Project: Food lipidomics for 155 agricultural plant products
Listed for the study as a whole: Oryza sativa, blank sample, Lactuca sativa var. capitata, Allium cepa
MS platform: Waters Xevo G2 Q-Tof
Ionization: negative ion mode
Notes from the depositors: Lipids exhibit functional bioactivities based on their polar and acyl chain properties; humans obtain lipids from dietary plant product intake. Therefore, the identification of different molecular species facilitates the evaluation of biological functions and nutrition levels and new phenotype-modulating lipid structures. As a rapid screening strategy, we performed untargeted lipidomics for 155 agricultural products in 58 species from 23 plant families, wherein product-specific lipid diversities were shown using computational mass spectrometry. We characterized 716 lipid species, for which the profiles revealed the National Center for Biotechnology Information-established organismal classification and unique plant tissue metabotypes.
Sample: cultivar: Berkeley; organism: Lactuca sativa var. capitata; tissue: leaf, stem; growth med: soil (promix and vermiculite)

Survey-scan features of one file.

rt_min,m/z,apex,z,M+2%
2.48,647.4288,1.7e2,-,-
2.49,768.4548,2.3e2,-,-
2.49,663.4265,3.7e2,-,-
2.50,180.8399,6.4e2,-,-
2.50,605.3810,3.7e2,-,-
2.50,221.8410,3.0e2,-,-
2.50,762.2625,1.8e2,-,-
2.51,662.4165,3.4e2,-,-
2.51,199.8066,2.8e2,-,-
2.51,567.3576,2.4e2,-,-
2.51,610.3741,2.2e2,-,-
2.52,852.5334,4.6e2,-,-
2.52,851.5157,4.3e2,-,-
2.52,219.8469,3.4e2,-,-
2.52,697.3869,1.6e2,-,-
2.52,141.8687,3.0e2,-,-
2.52,219.8425,2.8e2,-,-
2.52,257.8124,1.9e2,-,-
2.52,750.4347,1.8e2,-,-
2.52,653.4145,6.1e2,-,-
2.53,723.4632,2.1e2,-,-
2.54,162.8393,5.2e2,-,-
2.55,852.5104,3.8e2,-,-
2.55,664.4208,4.5e2,-,-
2.55,109.0415,6.5e2,-,-
2.55,693.4510,4.7e2,-,-
2.55,636.4207,4.7e2,-,-
2.56,195.8113,6.6e2,-,-
2.56,762.2555,4.0e2,-,-
2.56,142.8838,2.9e2,-,-
2.56,137.0113,2.3e2,-,-
2.57,756.4599,5.0e2,-,-
2.57,253.2247,2.1e2,-,-
2.58,797.4694,2.9e2,-,-
2.58,665.4316,1.9e2,-,-
2.58,182.9187,1.6e2,-,-
2.58,841.4948,3.2e2,-,-
2.59,199.8102,3.5e2,-,-
2.59,852.5258,2.3e2,-,-
2.59,123.0563,1.9e2,-,-
2.59,694.4570,4.6e2,-,-
2.59,863.5047,3.3e2,-,-
2.59,320.7148,3.1e2,-,-
2.60,106.0446,2.0e2,-,-
2.60,671.4673,3.5e2,-,-
2.60,796.4581,3.5e2,-,-
2.60,109.0354,4.5e2,-,-
2.60,180.9196,2.3e2,-,-
2.61,197.8078,6.0e2,-,-
2.61,874.5347,3.6e2,-,-
2.61,855.4886,2.8e2,-,-
2.61,797.4748,1.7e2,-,-
2.62,160.8345,5.1e2,-,-
2.62,144.8810,2.2e2,-,-
2.62,882.4546,6.6e2,-,-
2.62,141.8708,2.3e2,-,-
2.62,869.4813,2.0e2,-,-
2.62,857.4924,1.7e2,-,-
2.63,853.4720,6.4e2,-,-
2.63,862.5080,1.6e2,-,-
2.63,796.4775,2.3e2,-,-
2.64,187.8608,2.9e2,-,-
2.64,107.0232,2.0e2,-,-
2.64,841.4969,2.2e2,-,-
2.64,734.4649,2.1e2,-,-
2.65,197.8052,6.3e2,-,-
2.65,867.4923,1.9e2,-,-
2.65,143.8634,1.7e2,-,-
2.65,137.0336,1.5e2,-,-
2.65,852.5061,4.3e2,-,-
2.65,873.5192,3.0e2,-,-
2.65,109.0428,4.2e2,-,-
2.65,168.8846,1.9e2,-,-
2.65,793.4917,1.6e2,-,-
2.66,195.8131,5.6e2,-,-
2.66,106.0408,2.2e2,-,-
2.66,199.8021,3.1e2,-,-
2.67,257.8191,3.7e2,-,-
2.67,646.4082,3.4e2,-,-
2.67,669.4517,2.1e2,-,-
2.68,160.8428,5.4e2,-,-
2.68,142.8828,3.3e2,-,-
2.68,714.4399,2.0e2,-,-
2.68,636.3840,1.9e2,-,-
2.68,637.3825,1.6e2,-,-
2.69,760.2365,6.4e2,-,-
2.69,219.8469,5.6e2,-,-
2.69,762.2536,2.9e2,-,-
2.69,255.8222,2.8e2,-,-
2.70,1004.5630,4.0e2,-,-
2.70,1065.5215,3.6e2,1,-
2.70,760.2489,3.5e2,-,-
2.70,1005.5522,3.4e2,-,-
2.70,988.5544,3.2e2,-,-
2.70,180.9226,2.4e2,-,-
2.70,141.8686,2.0e2,-,-
2.70,1003.5359,6.4e2,-,-
2.70,691.4245,2.5e2,-,-
2.71,952.5768,4.6e2,-,-
2.71,762.2421,3.2e2,1,-
2.71,1066.5573,1.7e2,-,-
2.71,872.5253,1.5e2,-,-
2.71,985.5348,2.0e2,-,-
2.71,226.9002,1.8e2,-,-
2.71,164.8383,1.7e2,-,-
2.71,162.8436,3.3e2,-,-
2.71,1015.5755,2.8e2,-,-
2.71,996.5583,2.0e2,-,-
2.71,106.0417,1.9e2,-,-
2.71,669.4672,1.5e2,-,-
2.72,144.8766,6.4e2,-,-
2.72,180.8435,5.4e2,-,-
2.72,1007.5561,2.4e2,-,-
2.72,320.7195,2.3e2,-,-
2.72,324.7140,1.6e2,-,-
2.72,635.3902,4.0e2,-,-
2.72,949.5536,3.7e2,-,-
2.73,989.5480,1.8e2,-,-
2.73,951.5658,6.3e2,-,-
2.74,693.4494,4.1e2,-,-
2.74,1003.5677,2.2e2,-,-
2.74,695.4672,4.8e2,-,-
2.74,999.5646,2.7e2,-,-
2.75,752.4404,4.4e2,-,-
2.75,144.8809,2.8e2,-,-
2.75,142.8810,2.6e2,-,-
2.75,322.7131,3.0e2,-,-
2.76,162.8391,5.5e2,-,-
2.76,671.4702,3.4e2,-,-
2.76,758.4682,2.8e2,-,-
2.76,257.8202,4.2e2,-,-
2.76,669.4600,2.5e2,-,-
2.76,887.5531,2.0e2,-,-
2.76,988.5362,1.6e2,-,-
2.76,838.5075,1.5e2,-,-
2.77,328.2548,4.4e2,-,-
2.77,848.5316,5.7e2,-,-
2.77,219.8488,5.1e2,-,-
2.77,757.4620,4.4e2,-,-
2.77,995.5634,1.6e2,-,-
2.77,199.8053,5.1e2,-,-
2.77,849.5141,4.5e2,-,-
2.77,847.4826,2.7e2,-,-
2.77,141.8670,2.2e2,-,-
2.78,886.5495,2.7e2,-,-
2.78,320.7150,2.4e2,-,-
2.78,839.5139,2.0e2,-,-
2.78,896.4427,1.9e2,-,-
2.79,773.4590,2.2e2,-,-
2.79,187.8639,3.7e2,-,-
2.79,106.0406,1.6e2,-,-
2.80,858.4429,5.3e2,-,-
2.80,143.8654,2.3e2,-,-
2.80,123.0557,1.6e2,-,-
2.81,671.4622,4.8e2,-,-
2.81,320.7155,2.0e2,-,-
2.81,182.8394,1.8e2,-,-
2.82,162.8426,2.5e2,-,-
2.82,786.4865,2.5e2,-,-
2.82,144.8893,1.7e2,-,-
2.83,219.8442,4.7e2,-,-
2.83,322.7121,2.3e2,-,-
2.84,799.5089,4.5e2,-,-
2.85,121.0403,1.9e2,-,-
2.85,693.4385,5.2e2,-,-
2.85,838.5244,3.6e2,-,-
2.86,762.2498,2.9e2,-,-
2.86,669.4587,2.6e2,-,-
2.86,635.3932,2.2e2,-,-
2.86,664.4555,1.7e2,-,-
2.87,999.5588,3.8e2,-,-
2.87,774.5039,2.8e2,-,-
2.87,745.4604,2.7e2,-,-
2.87,141.8722,1.6e2,-,-
2.87,219.8511,6.1e2,-,-
2.87,256.2341,3.8e2,-,-
2.87,987.5333,2.8e2,-,-
2.87,182.8360,1.6e2,-,-
2.87,695.4642,5.0e2,-,-
2.87,160.8473,2.7e2,-,-
2.87,134.8678,2.1e2,-,-
2.88,256.2395,3.2e2,-,-
2.88,838.5343,2.0e2,-,-
2.88,694.4668,1.9e2,-,-
2.88,106.0424,1.8e2,-,-
2.88,219.8442,6.1e2,-,-
2.88,998.5683,5.0e2,-,-
2.89,997.5789,6.4e2,-,-
2.89,221.8429,3.6e2,-,-
2.89,124.0494,2.7e2,-,-
2.89,160.8377,2.5e2,-,-
2.89,669.4492,2.4e2,-,-
2.89,838.5109,2.3e2,-,-
2.89,762.2411,2.0e2,-,-
2.89,859.5359,1.9e2,-,-
2.89,841.5351,3.0e2,-,-
2.89,137.0089,1.8e2,-,-
2.91,998.5878,3.6e2,-,-
2.91,255.8235,2.7e2,-,-
2.91,858.5497,4.3e2,-,-
